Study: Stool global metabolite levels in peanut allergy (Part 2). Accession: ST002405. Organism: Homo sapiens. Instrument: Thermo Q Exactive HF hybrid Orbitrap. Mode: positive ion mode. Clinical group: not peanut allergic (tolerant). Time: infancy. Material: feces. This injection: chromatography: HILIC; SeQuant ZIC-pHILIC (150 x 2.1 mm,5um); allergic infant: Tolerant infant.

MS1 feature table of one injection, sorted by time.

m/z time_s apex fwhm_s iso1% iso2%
122.1221 841 1.3e5 13 - -
243.0716 842 1.8e5 14 13 -
152.1287 845 2.3e5 28 - -
103.0550 845 1.2e5 12 - -
234.0774 846 8.9e5 31 - -
123.0408 846 4.3e5 131 - -
103.1237 849 3.0e5 110 - -
168.1025 849 1.3e5 26 - -
337.1701 849 1.2e5 18 14 -
89.1080 850 8.1e5 16 - -
122.0731 850 1.3e5 7 - -
130.0868 853 1.1e5 36 - -
145.1027 854 2.2e5 5 - -
89.1080 855 8.4e5 35 - -
131.1183 855 6.3e5 22 - -
145.1648 855 2.9e5 5 - -
146.9805 855 2.8e5 85 - -
205.1192 855 1.2e5 17 - -
145.1020 857 4.5e5 5 - -
146.0817 857 1.0e5 36 - -
364.1197 859 2.0e5 19 14 -
342.1411 859 1.7e5 15 15 -
364.1230 859 1.5e5 17 18 -
166.0867 859 1.1e5 13 - -
234.1094 861 3.5e5 19 13 -
137.9843 861 1.2e5 38 - -
234.1075 862 2.6e5 22 17 -
342.1377 862 1.9e5 15 - -
86.0971 863 3.0e5 5 - -
180.1598 863 1.0e5 25 - -
144.9831 864 2.9e5 13 - -
175.1444 864 1.9e5 9 - -
212.1399 866 1.7e5 13 - -
168.9465 867 1.1e5 35 - -
145.5488 867 1.0e5 51 - -
144.7205 867 1.0e5 40 - -
238.0369 869 1.9e5 16 - -
145.0706 869 1.4e5 15 - -
128.1334 869 1.1e5 25 - -
238.0392 871 2.4e5 11 - -
175.1446 871 2.4e5 28 - -
144.7188 871 2.1e5 14 - -
145.5505 871 1.8e5 14 - -
149.1172 871 1.5e5 77 - -
180.0441 871 1.4e5 8 - -
147.1378 872 3.9e5 52 13 -
212.1398 872 2.0e5 8 - -
90.0920 872 1.8e5 32 - -
74.0608 872 1.4e5 21 - -
234.0775 873 5.1e5 21 - -
145.1012 874 7.9e5 6 11 -
440.1055 874 4.4e5 26 15 -
144.9829 874 2.1e5 5 - -
231.1820 876 6.0e5 17 12 -
440.1089 877 3.8e5 14 17 -
226.1541 878 2.7e5 22 17 -
222.0600 878 1.6e5 10 - -
168.0296 878 1.1e5 14 - -
132.1388 878 1.0e5 9 - -
226.1559 879 3.1e5 20 - -
180.0449 879 1.4e5 25 - -
222.0617 879 1.1e5 19 - -
234.0774 882 5.6e5 15 9 6
144.9830 882 2.3e5 7 - -
167.1159 882 1.6e5 31 - -
146.1178 882 1.2e5 48 - -
145.1157 883 1.4e5 16 - -
164.0922 883 1.2e5 14 - -
234.0778 886 5.5e5 8 9 -
145.0704 886 1.1e5 10 - -
103.1237 887 2.3e5 25 - -
171.1496 887 1.9e5 65 - -
90.0920 888 4.2e5 36 - -
876.2962 888 1.8e5 15 49 18
148.0968 889 1.8e5 62 - -
145.1030 891 5.9e5 5 - -
144.9830 891 2.0e5 10 - -
213.0978 891 1.9e5 33 - -
214.0919 892 1.4e5 22 - -
120.0661 892 1.3e5 18 - -
145.1648 893 8.8e5 6 - -
213.0994 893 2.2e5 46 - -
145.1517 893 2.0e5 16 - -
164.0920 894 2.3e5 15 - -
137.9838 896 1.6e5 33 - -
148.0607 897 1.1e5 21 - -
171.1495 898 1.7e5 17 - -
145.0704 899 1.4e5 19 - -
512.1966 899 1.0e5 14 - -
152.1284 901 4.0e5 75 - -
145.1154 901 1.6e5 12 - -
145.1963 901 1.6e5 15 - -
144.7189 902 2.4e5 19 - -
145.5505 902 1.9e5 7 - -
142.9390 904 3.6e5 21 - -
74.0608 904 1.3e5 17 - -
76.0883 905 1.3e5 9 - -
129.1109 907 2.3e5 14 - -
164.9210 907 1.9e5 17 - -
145.0709 907 1.4e5 11 - -
